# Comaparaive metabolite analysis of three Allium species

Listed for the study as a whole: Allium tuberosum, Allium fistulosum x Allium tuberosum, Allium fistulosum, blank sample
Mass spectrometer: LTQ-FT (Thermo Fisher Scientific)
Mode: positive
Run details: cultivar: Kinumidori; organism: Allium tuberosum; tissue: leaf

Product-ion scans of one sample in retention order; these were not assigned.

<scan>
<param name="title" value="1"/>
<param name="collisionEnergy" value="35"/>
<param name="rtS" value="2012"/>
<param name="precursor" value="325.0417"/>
<mz>97.087 101.082 104.893 111.073 113.010 115.073 128.985 131.042 136.957 138.936 143.026 160.969 175.012 187.090 192.954 203.001 212.160 217.034 235.053 268.157 269.126 279.108</mz>
<intensity>13 10 23 16 16 8 85 10 35 5 5 48 14 6 6 14 5 8 22 100 19 12</intensity>
</scan>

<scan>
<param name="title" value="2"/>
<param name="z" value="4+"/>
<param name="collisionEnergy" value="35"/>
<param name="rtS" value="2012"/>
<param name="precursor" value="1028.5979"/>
<mz>848.672 865.250 892.166 900.301 901.256 920.518 950.860 951.801 998.659 1007.336 1008.202 1104.782 1134.889 1135.622 1154.759 1155.544 1163.583 1164.368 1190.973 1207.857 1256.712 1257.534</mz>
<intensity>22 26 81 42 26 33 100 61 37 24 35 98 39 46 45 40 74 94 25 37 68 50</intensity>
</scan>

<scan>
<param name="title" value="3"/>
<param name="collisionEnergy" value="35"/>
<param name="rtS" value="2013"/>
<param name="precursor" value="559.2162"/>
<mz>456.517 462.440 463.378 465.900 471.765 503.381 509.432 537.532 546.912</mz>
<intensity>7 52 3 8 100 12 8 5 20</intensity>
</scan>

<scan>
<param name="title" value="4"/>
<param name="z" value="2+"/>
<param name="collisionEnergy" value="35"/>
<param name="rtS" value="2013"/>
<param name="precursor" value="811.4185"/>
<mz>308.156 666.033 680.120 681.163 722.700 727.690 728.511 736.606 737.495 787.839 788.651 793.136 794.109 801.970 994.522 1065.495 1066.496 1164.584 1165.546 1166.469 1221.627 1222.649</mz>
<intensity>3 12 43 8 12 4 4 100 19 10 13 6 4 5 4 6 4 15 9 3 5 4</intensity>
</scan>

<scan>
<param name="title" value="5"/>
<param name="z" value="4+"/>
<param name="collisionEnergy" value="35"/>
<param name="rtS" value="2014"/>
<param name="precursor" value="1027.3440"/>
<mz>641.747 790.271 839.340 859.485 882.940 901.438 981.974 997.020 998.612 1006.771 1007.942 1012.115 1057.150 1135.155 1154.276 1207.261 1232.498 1256.770 1257.726 1260.284 1357.450 1435.200</mz>
<intensity>28 26 78 44 25 34 28 38 41 49 26 70 22 61 61 25 21 100 35 36 23 21</intensity>
</scan>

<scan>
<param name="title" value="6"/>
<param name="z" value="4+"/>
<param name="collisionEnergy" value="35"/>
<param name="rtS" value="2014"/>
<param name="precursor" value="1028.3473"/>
<mz>848.237 891.772 900.518 920.635 950.835 951.706 998.206 1007.408 1008.050 1104.641 1105.328 1106.340 1135.083 1154.981 1163.895 1190.667 1206.972 1207.728 1256.427 1257.113 1257.811 1304.018</mz>
<intensity>17 41 21 22 41 21 22 13 15 44 13 15 39 40 100 12 15 17 45 23 13 15</intensity>
</scan>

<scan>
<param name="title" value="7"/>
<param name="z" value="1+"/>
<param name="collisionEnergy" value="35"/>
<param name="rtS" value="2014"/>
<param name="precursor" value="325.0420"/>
<mz>101.029 104.949 110.959 113.013 115.112 129.027 131.094 136.970 143.051 160.936 163.008 168.968 174.979 187.116 192.911 203.006 217.045 235.002 268.117 269.177 278.991 307.104</mz>
<intensity>5 20 15 18 6 85 8 29 4 45 6 4 10 4 4 15 7 27 100 17 11 4</intensity>
</scan>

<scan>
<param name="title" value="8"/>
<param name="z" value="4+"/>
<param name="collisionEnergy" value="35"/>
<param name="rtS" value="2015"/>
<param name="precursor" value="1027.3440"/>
<mz>360.460 365.629 586.144 625.512 842.890 859.187 865.371 892.650 896.540 920.483 924.973 931.620 932.427 945.031 982.555 999.406 1009.497 1053.115 1158.588 1315.315 1380.886 1480.383</mz>
<intensity>16 17 13 79 40 41 19 71 28 58 77 35 32 42 29 25 25 26 36 68 36 100</intensity>
</scan>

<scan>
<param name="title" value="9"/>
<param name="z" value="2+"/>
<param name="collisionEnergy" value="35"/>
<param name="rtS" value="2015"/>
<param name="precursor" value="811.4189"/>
<mz>666.051 679.842 680.548 722.717 727.741 736.610 737.529 787.902 788.593 793.176 793.951 801.723 1065.528 1066.503 1164.583 1165.569 1221.535 1222.558</mz>
<intensity>12 25 26 12 4 100 16 10 11 8 5 6 7 4 15 9 7 3</intensity>
</scan>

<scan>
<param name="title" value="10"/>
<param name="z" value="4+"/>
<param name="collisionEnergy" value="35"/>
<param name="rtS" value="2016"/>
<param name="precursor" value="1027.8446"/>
<mz>754.802 790.081 796.519 839.374 848.003 883.412 891.306 920.918 938.513 941.126 1005.469 1008.922 1011.750 1048.178 1104.313 1105.183 1134.828 1163.452 1207.021 1207.770 1247.545 1256.851</mz>
<intensity>21 20 20 31 27 29 27 19 41 23 39 58 31 26 39 20 37 87 34 37 34 100</intensity>
</scan>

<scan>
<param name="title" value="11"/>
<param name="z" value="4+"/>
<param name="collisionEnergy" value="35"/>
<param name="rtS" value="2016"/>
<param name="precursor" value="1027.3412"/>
<mz>538.289 597.070 600.121 655.677 665.686 703.418 745.588 799.819 914.572 941.530 948.135 997.307 1000.487 1004.675 1013.012 1182.934 1208.659 1347.894 1445.738 1448.281 1501.872 1960.460</mz>
<intensity>27 31 71 24 84 100 23 47 33 26 44 56 55 85 15 56 53 20 31 18 24 38</intensity>
</scan>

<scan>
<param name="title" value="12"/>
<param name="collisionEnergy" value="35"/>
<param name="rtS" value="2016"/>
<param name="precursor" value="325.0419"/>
<mz>97.116 101.071 105.086 111.076 113.149 115.136 129.074 131.162 136.905 139.139 161.044 163.037 174.986 187.072 193.016 203.174 216.984 234.983 268.195 269.271 279.127 307.113</mz>
<intensity>6 5 15 12 10 4 62 6 21 5 33 3 9 4 5 9 6 21 100 18 14 5</intensity>
</scan>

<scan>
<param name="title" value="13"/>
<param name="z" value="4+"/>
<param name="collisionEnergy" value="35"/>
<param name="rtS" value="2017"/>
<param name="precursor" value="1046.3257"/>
<mz>485.517 657.403 892.280 900.527 905.935 987.858 992.251 996.796 1015.073 1021.178 1027.306 1028.125 1149.368 1158.880 1170.653 1204.750 1211.817 1233.925 1247.130 1286.071 1328.534 1666.761</mz>
<intensity>17 25 20 38 26 24 29 100 39 30 32 22 47 27 20 23 19 56 32 28 26 17</intensity>
</scan>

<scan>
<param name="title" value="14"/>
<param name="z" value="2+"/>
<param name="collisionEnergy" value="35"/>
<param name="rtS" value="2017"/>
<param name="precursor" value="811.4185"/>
<mz>666.116 680.095 681.011 722.651 723.536 727.911 736.277 737.027 738.038 788.129 789.061 793.362 793.997 801.734 994.425 1065.485 1066.496 1164.522 1165.565 1166.586 1221.586 1222.558</mz>
<intensity>26 86 16 20 4 9 89 100 6 30 6 9 7 9 5 14 7 33 18 6 11 9</intensity>
</scan>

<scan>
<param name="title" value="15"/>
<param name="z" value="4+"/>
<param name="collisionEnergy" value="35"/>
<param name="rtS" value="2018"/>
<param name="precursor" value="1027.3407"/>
<mz>541.262 616.369 780.832 790.158 798.359 848.193 905.002 948.264 950.941 951.652 984.145 998.455 1001.663 1007.873 1104.547 1109.050 1125.009 1154.664 1199.031 1206.748 1256.435 1257.250</mz>
<intensity>16 18 29 63 37 27 16 24 71 27 16 100 19 43 39 19 21 41 35 35 38 74</intensity>
</scan>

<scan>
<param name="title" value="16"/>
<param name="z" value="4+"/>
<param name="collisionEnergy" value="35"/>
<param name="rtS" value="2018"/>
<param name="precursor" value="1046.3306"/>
<mz>570.163 720.328 745.940 766.081 992.454 993.469 1011.649 1028.651 1029.332 1070.542 1148.789 1189.408 1198.678 1204.310 1212.755 1218.865 1256.843 1257.762 1322.735 1328.887 1356.771 1521.142</mz>
<intensity>19 26 39 17 100 23 22 24 41 18 19 22 32 22 24 16 21 19 69 78 32 19</intensity>
</scan>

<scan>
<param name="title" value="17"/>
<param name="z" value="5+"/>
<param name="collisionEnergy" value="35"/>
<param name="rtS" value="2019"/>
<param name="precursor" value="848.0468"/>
<mz>737.694 761.202 765.575 766.524 804.531 808.306 809.198 810.192 822.035 878.849 902.742 914.226 964.853 999.331 1005.268 1005.976 1009.555 1010.189 1049.037</mz>
<intensity>6 3 10 4 5 57 4 3 5 7 5 6 5 4 7 6 14 100 4</intensity>
</scan>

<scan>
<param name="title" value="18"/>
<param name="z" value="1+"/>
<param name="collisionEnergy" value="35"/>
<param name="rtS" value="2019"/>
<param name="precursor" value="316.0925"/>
<mz>242.308 250.197 261.012 273.311 278.938 280.306 288.137 298.274</mz>
<intensity>6 11 8 4 3 29 4 100</intensity>
</scan>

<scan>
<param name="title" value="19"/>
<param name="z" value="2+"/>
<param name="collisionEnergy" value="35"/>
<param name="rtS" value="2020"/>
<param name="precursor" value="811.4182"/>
<mz>666.053 679.837 680.615 722.602 723.399 736.611 737.572 788.123 793.213 794.135 802.182 994.455 1065.522 1066.565 1164.571 1165.611 1221.644 1222.604</mz>
<intensity>13 29 28 11 4 100 16 23 8 4 5 4 7 3 16 9 5 4</intensity>
</scan>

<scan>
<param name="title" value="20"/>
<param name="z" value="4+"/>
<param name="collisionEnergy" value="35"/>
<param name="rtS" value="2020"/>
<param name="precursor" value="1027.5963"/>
<mz>396.404 568.883 724.966 752.264 840.027 907.620 951.229 988.993 995.818 1000.264 1007.624 1018.048 1104.571 1123.071 1134.903 1190.125 1198.121 1202.691 1212.517 1256.574 1303.264 1417.769</mz>
<intensity>35 42 35 43 38 31 72 29 85 62 33 40 35 35 100 35 38 63 51 47 42 42</intensity>
</scan>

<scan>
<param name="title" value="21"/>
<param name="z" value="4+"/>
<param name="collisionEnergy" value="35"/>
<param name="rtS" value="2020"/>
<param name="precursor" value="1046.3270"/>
<mz>736.415 763.525 879.114 888.364 914.605 934.903 964.617 987.747 992.417 996.873 1021.471 1027.027 1127.293 1158.563 1177.921 1204.720 1233.729 1248.345 1256.307 1257.410 1322.670 1328.781</mz>
<intensity>14 12 15 13 16 12 12 15 90 100 24 20 16 12 15 22 37 13 12 12 27 63</intensity>
</scan>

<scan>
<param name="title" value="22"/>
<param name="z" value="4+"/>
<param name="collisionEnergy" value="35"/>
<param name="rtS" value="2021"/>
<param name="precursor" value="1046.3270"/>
<mz>491.650 543.077 609.540 733.381 735.485 863.488 913.872 947.231 964.655 983.785 987.780 989.558 990.583 1017.724 1027.638 1029.752 1090.625 1196.264 1227.312 1374.173 1557.241 1671.624</mz>
<intensity>67 26 26 45 36 29 22 28 25 24 31 25 25 100 53 78 47 52 51 77 78 38</intensity>
</scan>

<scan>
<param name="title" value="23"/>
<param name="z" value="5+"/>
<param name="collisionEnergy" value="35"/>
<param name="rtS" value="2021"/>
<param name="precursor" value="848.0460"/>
<mz>737.410 765.497 804.427 808.154 821.229 878.656 902.982 914.266 1005.267 1009.880 1021.312</mz>
<intensity>4 10 4 37 3 5 6 7 6 100 5</intensity>
</scan>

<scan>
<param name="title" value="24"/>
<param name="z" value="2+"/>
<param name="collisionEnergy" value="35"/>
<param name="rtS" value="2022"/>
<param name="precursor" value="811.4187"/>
<mz>666.079 666.981 679.808 680.532 722.382 723.160 727.677 736.592 737.497 788.118 789.127 793.210 794.034 801.676 994.465 1065.502 1066.464 1164.548 1165.546 1166.527 1221.520 1222.540</mz>
<intensity>12 4 24 32 7 9 6 100 21 19 3 9 4 8 4 8 4 19 11 4 5 5</intensity>
</scan>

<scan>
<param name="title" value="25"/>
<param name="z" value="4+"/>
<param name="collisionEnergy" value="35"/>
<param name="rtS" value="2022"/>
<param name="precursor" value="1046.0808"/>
<mz>579.889 680.081 736.378 771.170 846.211 871.121 914.854 972.531 992.331 996.631 997.948 1029.289 1030.629 1185.848 1221.840 1247.795 1256.453 1257.769 1328.929 1531.920 1646.004 1672.090</mz>
<intensity>24 36 54 34 24 29 33 26 100 30 29 24 51 26 36 35 50 42 31 27 69 44</intensity>
</scan>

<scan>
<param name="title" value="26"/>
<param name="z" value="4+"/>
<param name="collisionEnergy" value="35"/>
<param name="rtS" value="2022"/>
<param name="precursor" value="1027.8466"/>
<mz>732.906 780.835 790.052 820.845 857.785 892.238 900.648 950.755 951.706 954.325 998.192 999.379 1007.253 1010.278 1104.385 1163.796 1164.483 1189.868 1232.179 1247.980 1313.017 1357.402</mz>
<intensity>22 14 26 15 12 24 11 24 34 10 46 22 28 16 100 45 20 14 13 18 11 17</intensity>
</scan>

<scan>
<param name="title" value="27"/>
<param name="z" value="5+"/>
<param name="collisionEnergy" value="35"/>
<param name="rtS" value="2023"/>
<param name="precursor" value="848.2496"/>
<mz>736.982 765.635 808.242 821.882 878.636 902.838 914.344 922.009 964.645 1005.553 1009.961 1010.945 1021.241</mz>
<intensity>6 11 48 3 4 4 4 4 3 4 100 5 3</intensity>
</scan>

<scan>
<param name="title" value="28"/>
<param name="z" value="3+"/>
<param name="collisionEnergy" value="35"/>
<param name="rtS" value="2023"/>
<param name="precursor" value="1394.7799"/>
<mz>1322.533 1327.785 1328.407 1805.484 1806.129 1849.293 1992.263</mz>
<intensity>6 4 100 4 9 4 4</intensity>
</scan>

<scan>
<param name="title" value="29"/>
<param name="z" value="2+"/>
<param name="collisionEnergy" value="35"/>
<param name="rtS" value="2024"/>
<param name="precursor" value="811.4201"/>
<mz>666.119 667.029 680.073 680.964 722.441 723.052 728.118 736.323 736.950 737.648 787.894 788.613 793.174 794.169 801.801 994.533 1065.552 1066.508 1164.542 1165.567 1221.578 1222.547</mz>
<intensity>20 6 79 17 12 12 7 100 68 27 15 22 15 7 9 5 14 9 30 17 11 5</intensity>
</scan>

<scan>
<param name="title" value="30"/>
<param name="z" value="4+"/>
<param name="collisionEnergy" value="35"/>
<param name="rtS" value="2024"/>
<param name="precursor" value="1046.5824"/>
<mz>577.137 616.981 729.019 827.135 830.926 848.062 864.716 936.205 992.720 1012.098 1024.201 1148.376 1204.575 1227.360 1247.135 1256.933 1277.456 1323.086 1328.443 1329.212 1512.752 1784.906</mz>
<intensity>47 43 51 65 33 67 47 40 48 49 48 59 33 100 90 81 59 58 67 82 53 33</intensity>
</scan>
